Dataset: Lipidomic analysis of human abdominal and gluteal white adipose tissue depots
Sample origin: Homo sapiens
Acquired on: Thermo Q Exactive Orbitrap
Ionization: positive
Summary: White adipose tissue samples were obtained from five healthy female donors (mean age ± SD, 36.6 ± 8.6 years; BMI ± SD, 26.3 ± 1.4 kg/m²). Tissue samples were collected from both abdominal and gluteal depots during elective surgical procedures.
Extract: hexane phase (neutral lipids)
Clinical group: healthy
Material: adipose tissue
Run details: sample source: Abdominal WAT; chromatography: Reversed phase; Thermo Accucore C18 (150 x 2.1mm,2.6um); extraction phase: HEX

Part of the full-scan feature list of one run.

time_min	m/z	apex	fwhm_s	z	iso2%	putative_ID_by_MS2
19.15	811.6798	9.9e6	26	1	14	C50H92O6 [M+Na]+
19.15	863.7106	8.3e6	16	1	17	C54H96O6 [M+Na]+
19.15	759.6489	4.4e6	13	1	-	C46H88NaO6+
19.20	948.8012	5.2e7	16	1	28
19.20	927.7409	1.3e7	13	1	24
19.20	934.7862	3.5e6	16	1	-	TG 57:8, C60H100O6 [M+NH4]+
19.20	953.7558	3.3e6	13	1	25
19.20	921.8302	2.6e6	18	-	-
19.24	922.7859	2.2e8	16	1	23	TG 56:7, C59H100O6 [M+NH4]+
19.24	910.7852	5.5e6	21	1	28	TG 55:6, C58H100O6 [M+NH4]+
19.24	943.7080	2.4e6	31	-	-
19.24	887.7510	2.2e6	10	-	-
19.29	851.7098	4.1e7	13	1	19	C53H96O6 [M+Na]+
19.29	867.6833	5.4e6	13	1	-
19.29	919.6969	3.1e6	13	1	-
19.33	908.7704	5.1e6	47	1	-	TG 55:7, C58H98O6 [M+NH4]+
19.37	825.6945	3.5e7	16	1	15	C51H94O6 [M+Na]+
19.37	841.6676	3.8e6	13	1	-
19.37	576.5078	2.5e6	13	-	-
19.37	974.8173	2.1e6	31	-	-	TG 60:9, C63H104O6 [M+NH4]+
19.42	820.7399	1.4e9	18	1	17	TG 48:2, C51H94O6 [M+NH4]+
19.42	521.4572	9.8e6	24	1	-	C33H61O4+
19.42	603.5350	3.0e6	13	1	-	C39H72O5 [M+H-H2O]+
19.46	820.6754	6.8e6	18	1	-
19.50	547.4729	4.9e6	37	-	-	C35H63O4+
19.55	846.7552	1.8e9	18	1	18	TG 50:3, C53H96O6 [M+NH4]+
19.55	549.4883	7.1e6	18	1	-	C35H65O4+
19.55	601.5186	3.6e6	18	-	-	C39H70O5 [M+H-H2O]+
19.55	882.7568	3.4e6	16	-	-
19.55	577.5200	3.3e6	13	1	-
19.55	898.6669	2.9e6	24	-	-
19.55	602.5229	2.2e6	16	-	-
19.59	898.7857	1.2e9	21	1	21	TG 54:5, C57H100O6 [M+NH4]+
19.59	794.7241	8.9e8	16	1	15
19.59	903.7413	1.7e7	39	1	-	C57H100O6 [M+Na]+
19.59	799.6785	1.4e7	16	1	15
19.59	846.8228	5.8e6	13	1	-
19.59	829.7287	2.7e6	21	-	-	C53H97O6+
19.59	815.6527	1.7e6	16	-	-
19.59	919.7174	1.7e6	50	-	-
19.63	573.4887	2.3e6	34	1	-
19.68	599.5048	2.5e6	23	1	-
19.72	523.4733	6.5e6	16	1	-	C33H64O5 [M+H-H2O]+
19.72	575.5033	5.3e6	18	-	-	C37H67O4+
19.72	548.4757	1.7e6	37	-	-
19.77	768.7087	3.0e8	13	1	14
19.77	948.8020	3.1e7	18	1	-
19.77	872.7015	7.9e6	26	1	25
19.77	773.6655	6.3e6	16	1	13
19.77	495.4411	4.2e6	26	1	-	C31H59O4+
19.77	872.6321	2.2e6	21	-	-
19.81	872.8848	3.3e6	42	-	-
19.85	872.7709	1.7e9	26	1	20
19.90	877.7257	3.9e7	26	1	-
19.90	872.8415	7.6e6	39	1	-
19.90	893.7016	5.2e6	21	1	-
19.90	806.7215	3.3e6	21	1	-	TG 47:2, C50H92O6 [M+NH4]+
19.90	855.7401	2.9e6	34	1	-
19.90	945.7100	1.9e6	24	-	-
19.94	922.7859	1.6e8	16	1	-
19.94	927.7406	4.3e6	16	1	-
19.98	784.7301	7.2e6	13	1	-
20.03	834.7558	4.0e8	26	1	18	TG 49:2, C52H96O6 [M+NH4]+
20.03	886.7859	1.9e8	21	1	20	TG 53:4, C56H100O6 [M+NH4]+
20.03	782.7242	4.8e7	13	-	-	TG 45:0, C48H92O6 [M+NH4]+
20.03	839.7103	1.3e7	26	1	22
20.03	891.7405	5.5e6	23	1	21
20.03	780.7075	3.8e6	13	1	-	TG 45:1, C48H90O6 [M+NH4]+
20.03	391.2846	2.1e6	37	-	-
20.03	787.6779	2.1e6	13	-	-	C48H92NaO6+
20.07	896.7701	7.1e7	13	1	-	TG 54:6, C57H98O6 [M+NH4]+
20.07	976.8318	4.9e6	26	1	30	TG 60:8, C63H106O6 [M+NH4]+
20.07	752.7152	2.0e6	16	1	-	C47H94NO5+
20.11	860.7710	6.4e8	13	1	19	TG 51:3, C54H98O6 [M+NH4]+
20.11	950.8169	8.3e7	18	1	23	TG 58:7, C61H104O6 [M+NH4]+
20.11	865.7256	2.1e7	13	1	23
20.11	936.8027	4.7e6	23	1	-	TG 57:7, C60H102O6 [M+NH4]+
20.11	881.6979	2.9e6	13	1	-
20.11	901.7289	2.2e6	10	1	-
20.11	778.7305	2.0e6	18	1	-
20.11	563.5037	1.9e6	16	1	-	C36H67O4+
20.16	808.7400	3.8e8	13	1	16
20.16	912.8014	2.2e7	21	1	23	TG 55:5, C58H102O6 [M+NH4]+
20.16	813.6948	1.5e7	13	1	16
20.16	955.7724	2.8e6	16	1	19	C61H104NaO6+
20.16	860.8401	2.2e6	16	1	-
20.20	924.8016	4.3e8	16	1	22	TG 56:6, C59H102O6 [M+NH4]+
20.20	929.7564	1.6e7	16	1	22
20.20	945.7329	2.0e6	10	1	-
20.24	924.7045	2.9e6	13	-	-
20.24	924.8785	2.1e6	13	-	-
20.29	782.7241	6.6e7	13	1	15	TG 45:0, C48H92O6 [M+NH4]+
20.29	947.7311	2.6e6	10	-	-
20.33	879.7411	4.7e7	10	1	18
20.33	895.7156	5.3e6	10	1	24
20.37	874.8768	1.4e7	13	-	-
20.37	575.5043	1.1e7	45	1	-	C37H67O4+
20.37	875.7191	7.9e6	13	-	-
20.37	876.7046	2.9e6	10	-	-
20.42	603.5356	5.4e6	18	1	14	C39H72O5 [M+H-H2O]+
20.46	900.8018	2.0e9	13	1	21
20.46	905.7559	1.8e7	16	1	26
20.50	848.7717	1.8e9	16	1	18	TG 50:2, C53H98O6 [M+NH4]+
20.50	853.7268	1.7e7	16	1	18	C53H98O6 [M+Na]+
20.50	900.6822	4.9e6	13	-	-
20.50	849.6647	2.3e6	10	-	-
20.50	921.7269	2.1e6	13	1	-
20.55	550.4921	3.6e6	31	1	-
20.55	831.7413	2.6e6	13	-	-	C53H99O6+
20.64	874.8766	1.6e7	18	1	19
20.64	874.8572	1.1e7	18	1	-
20.64	601.5201	6.0e6	29	1	-	C39H70O5 [M+H-H2O]+
20.64	874.9013	5.3e6	16	1	-
20.68	874.7868	2.7e9	18	1	19
20.68	822.6915	9.6e6	16	-	-
20.68	577.5202	7.2e6	24	1	11
20.68	857.7623	3.8e6	16	-	-
20.68	875.6232	2.7e6	13	-	-
20.72	822.7559	1.2e9	16	1	17	TG 48:1, C51H96O6 [M+NH4]+
20.72	549.4887	1.0e7	31	-	-	C35H66O5 [M+H-H2O]+
20.77	879.7407	2.1e7	31	1	-	C55H100O6 [M+Na]+
20.77	827.7103	1.2e7	29	1	20	C51H96O6 [M+Na]+
20.81	830.7604	1.8e6	34	-	-
20.86	853.7264	1.8e7	24	1	18	C53H98O6 [M+Na]+
20.86	804.7456	2.1e6	26	1	-	C51H98NO5+
20.90	952.8325	4.1e7	31	1	24	TG 58:6, C61H106O6 [M+NH4]+
20.90	551.5045	7.2e6	16	1	10	C35H67O4+
20.90	856.7748	3.4e6	29	1	-
20.90	849.8423	3.1e6	13	-	-
20.90	869.7016	1.8e6	50	1	-
20.94	796.7400	5.9e8	16	1	16	TG 46:0, C49H94O6 [M+NH4]+
20.94	523.4729	1.1e7	24	1	8	C33H64O5 [M+H-H2O]+
20.94	801.6949	1.1e7	16	1	20	C49H94NaO6+
20.94	886.7857	7.2e6	21	1	-	TG 53:4, C56H100O6 [M+NH4]+
20.99	834.7542	8.7e6	18	1	-	TG 49:2, C52H96O6 [M+NH4]+
20.99	913.8059	2.3e6	26	-	-
20.99	938.8156	1.7e6	31	-	-	TG 57:6, C60H104O6 [M+NH4]+
21.03	914.8170	4.6e7	24	1	24	TG 55:4, C58H104O6 [M+NH4]+
21.03	950.8171	2.0e7	16	1	-
21.07	862.7869	1.0e9	13	1	19	TG 51:2, C54H100O6 [M+NH4]+
21.07	926.8173	1.9e8	16	1	-	TG 56:5, C59H104O6 [M+NH4]+
21.07	931.7728	4.3e6	16	1	-	C59H104O6 [M+Na]+
21.07	883.7158	2.4e6	16	1	-	C54H100KO6+
21.07	564.5077	2.2e6	21	-	-
21.12	810.7558	1.1e8	13	1	15
21.12	867.7415	2.5e7	16	1	19
21.12	860.7708	1.4e7	13	1	-	TG 51:3, C54H98O6 [M+NH4]+
21.12	832.7765	6.0e6	21	1	-	C53H98O5 [M+NH4]+
21.12	978.8479	5.4e6	24	1	33	TG 60:7, C63H108O6 [M+NH4]+
21.12	815.7115	3.2e6	13	1	-
21.12	391.2845	2.0e6	24	-	-
21.12	882.7911	1.8e6	44	-	-
21.12	935.7293	1.7e6	16	1	-
21.16	780.7449	7.8e6	16	1	16	C49H94O5 [M+NH4]+
21.16	808.7384	6.5e6	13	1	-
21.20	836.7714	7.1e8	13	1	17	TG 49:1, C52H98O6 [M+NH4]+
21.20	888.8018	3.8e8	26	1	21	TG 53:3, C56H102O6 [M+NH4]+
21.20	841.7267	2.2e7	13	1	16	C52H98O6 [M+Na]+
21.20	924.8014	1.9e7	13	1	-	TG 56:6, C59H102O6 [M+NH4]+
21.20	893.7570	1.0e7	16	1	20	C56H102NaO6+
21.20	806.7605	7.2e6	24	1	-	C51H96O5 [M+NH4]+
21.20	940.8330	6.8e6	16	1	25	TG 57:5, C60H106O6 [M+NH4]+
21.20	563.5042	4.5e6	21	-	-	C36H67O4+
21.20	858.7924	3.2e6	16	1	-
21.20	537.4885	3.2e6	18	1	-	C34H65O4+
21.20	857.7014	2.0e6	10	-	-
21.20	909.7211	1.8e6	10	-	-
21.25	837.8575	2.4e6	16	-	-
21.25	909.8103	2.2e6	16	1	-
21.29	923.7495	3.6e6	18	1	-	C57H104KO6+
21.33	907.7722	3.8e7	16	1	19	C57H104NaO6+
21.38	902.8186	3.0e9	16	1	21	TG 54:3, C57H104O6 [M+NH4]+
21.38	603.5355	2.0e7	24	1	-	C39H71O4+
21.42	928.8320	1.1e8	16	1	24	TG 56:4, C59H106O6 [M+NH4]+
21.42	902.8927	1.0e7	18	1	-
21.42	902.9390	7.1e6	16	1	-
21.42	885.7972	2.0e6	13	-	-	C57H104O6 [M+H]+
21.42	903.9676	1.7e6	16	-	-
21.60	876.8032	2.8e9	16	1	19	TG 52:2, C55H102O6 [M+NH4]+
21.60	897.7295	2.0e6	19	1	-
21.64	881.7569	2.1e7	19	-	-	C55H102O6 [M+Na]+
21.64	876.6634	2.7e6	16	1	31
21.64	861.7777	1.6e6	21	-	-
21.69	876.9685	1.9e6	16	-	-
21.78	850.8545	8.6e6	18	1	18
21.78	605.5500	1.9e6	21	1	-
21.82	850.7875	2.3e9	18	1	18
21.82	577.5198	2.3e7	32	1	8	C37H69O4+
21.82	834.7587	1.8e6	8	1	-
21.86	855.7413	2.7e7	24	1	21
21.86	850.7204	1.2e7	16	1	19
21.86	858.7908	4.8e6	32	-	-	C55H100O5 [M+NH4]+
21.86	871.7156	2.3e6	24	1	21
21.86	549.4883	1.9e6	18	1	-	C35H66O5 [M+H-H2O]+
21.91	928.8324	6.0e7	18	-	-	TG 56:4, C59H106O6 [M+NH4]+
21.91	888.8003	1.1e7	31	1	-	TG 53:3, C56H102O6 [M+NH4]+
21.91	907.7721	7.1e6	39	1	-	C57H104NaO6+
21.91	806.7602	3.1e6	18	1	-	C51H96O5 [M+NH4]+
21.95	882.7596	1.2e7	24	1	-
21.95	884.8054	7.5e6	16	1	-
